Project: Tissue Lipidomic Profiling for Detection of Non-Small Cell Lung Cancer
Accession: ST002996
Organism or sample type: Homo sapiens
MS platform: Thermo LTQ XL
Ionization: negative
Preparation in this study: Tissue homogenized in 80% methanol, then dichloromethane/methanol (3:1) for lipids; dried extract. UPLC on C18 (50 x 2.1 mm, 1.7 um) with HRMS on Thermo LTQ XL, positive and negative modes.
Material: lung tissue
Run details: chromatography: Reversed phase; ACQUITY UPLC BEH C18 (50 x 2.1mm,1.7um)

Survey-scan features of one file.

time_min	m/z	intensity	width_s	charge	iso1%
14.30	134.8640	1.7e5	9	-	-
14.30	136.8618	1.6e5	7	-	-
14.30	118.9913	1.5e5	9	-	-
14.30	279.9885	1.1e5	22	-	-
14.30	548.1502	1.1e5	27	-	-
14.30	130.0399	1.1e5	70	-	-
14.30	223.0399	8.1e4	33	-	-
14.32	1009.7499	9.5e5	6	-	-
14.32	132.8667	2.7e5	6	-	-
14.32	808.6125	2.4e5	8	1	55
14.32	309.1742	1.4e5	10	-	-
14.32	423.3275	1.1e5	9	-	-
14.34	1170.7669	6.6e5	5	1	63
14.34	896.6381	6.5e5	6	1	48
14.34	746.6447	2.7e5	5	-	-
14.34	964.6251	2.4e5	3	-	-
14.36	1010.7290	3.6e5	3	-	-
14.36	1035.7650	3.1e5	8	1	89
14.36	139.0059	3.0e5	29	-	-
14.36	824.6600	2.0e5	6	1	69
14.36	773.6645	1.2e5	12	-	-
14.38	884.7211	6.7e5	6	1	74
14.38	874.6925	3.1e5	6	1	53
14.38	181.0626	1.8e5	13	-	-
14.38	901.7126	1.4e5	5	-	-
14.38	107.0238	1.3e5	38	-	-
14.38	692.6201	7.7e4	17	-	-
14.40	790.6554	8.2e5	5	1	58
14.40	723.6708	4.0e5	6	-	-
14.40	144.0557	7.9e4	119	-	-
14.42	1123.7818	8.4e4	6	-	-
14.44	778.5594	6.2e5	6	1	36
14.44	889.7391	5.6e5	5	1	50
14.44	650.6454	2.5e5	6	-	-
14.44	779.6629	1.5e5	5	-	-
14.44	810.6310	1.4e5	6	1	82
14.44	275.0356	7.8e4	44	-	-
14.46	313.0789	1.0e6	5	1	16
14.46	165.0400	9.8e5	6	-	-
14.46	149.0086	5.6e5	5	-	-
14.46	297.0474	2.6e5	6	-	-
14.46	224.0273	2.3e5	6	-	-
14.46	225.0249	1.6e5	5	-	-
14.46	240.0587	1.6e5	5	-	-
14.46	166.0397	1.4e5	5	-	-
14.46	735.6632	1.3e5	6	-	-
14.46	134.0349	9.5e4	65	-	-
14.48	740.6793	4.3e5	7	1	41
14.48	876.7078	2.9e5	7	1	51
14.48	757.6694	1.1e5	7	-	-
14.48	129.9746	7.9e4	33	-	-
14.48	901.7401	7.9e4	8	-	-
14.49	808.6667	2.5e5	7	1	40
14.49	730.6498	1.3e5	7	1	49
14.49	752.6777	1.2e5	6	-	-
14.49	902.7219	1.2e5	9	1	51
14.49	766.6929	1.2e5	6	1	57
14.49	109.0394	1.0e5	67	-	-
14.49	112.9882	8.6e4	15	-	-
14.51	790.5592	3.2e5	5	1	51
14.51	1004.7716	1.3e5	7	1	76
14.51	1020.7506	1.2e5	5	1	39
14.51	994.7365	1.2e5	5	-	-
14.51	880.6421	1.0e5	6	-	-
14.51	906.6594	9.9e4	5	-	-
14.51	1154.7710	9.6e4	5	1	73
14.51	164.8947	9.5e4	35	-	-
14.51	1180.7867	9.5e4	5	-	-
14.51	822.6316	9.3e4	5	-	-
14.53	158.9746	4.2e5	41	-	-
14.53	139.0059	2.5e5	19	-	-
14.53	162.8926	1.8e5	37	-	-
14.53	728.6353	1.1e5	8	1	58
14.53	755.6550	7.9e4	12	-	-
14.55	842.6651	2.6e5	5	-	-
14.55	786.6392	2.6e5	6	1	56
14.55	806.6507	1.8e5	7	1	66
14.55	156.8939	1.3e5	37	-	-
14.55	236.9301	9.5e4	35	-	-
14.55	241.0929	9.2e4	36	-	-
14.55	1016.7941	8.1e4	11	-	-
14.57	266.0883	1.2e5	35	-	-
14.57	770.6878	1.0e5	7	-	-
14.57	122.0348	8.2e4	38	-	-
14.59	501.0925	2.1e5	26	-	-
14.59	341.1265	2.1e5	36	-	-
14.59	202.9392	1.5e5	52	-	-
14.59	470.0252	9.0e4	35	-	-
14.59	1061.7805	8.8e4	8	-	-
14.61	1011.7656	8.4e5	7	1	66
14.61	680.6575	6.1e5	5	1	43
14.61	985.7498	4.9e5	6	1	66
14.61	197.9626	2.3e5	30	-	-
14.61	115.9195	2.2e5	53	-	-
14.61	748.6445	1.9e5	5	1	34
14.61	406.1095	1.8e5	35	-	-
14.61	160.8918	1.3e5	36	-	-
14.61	446.0771	8.5e4	27	-	-
14.63	918.7184	3.6e5	7	1	68
14.63	944.7341	2.2e5	7	1	65
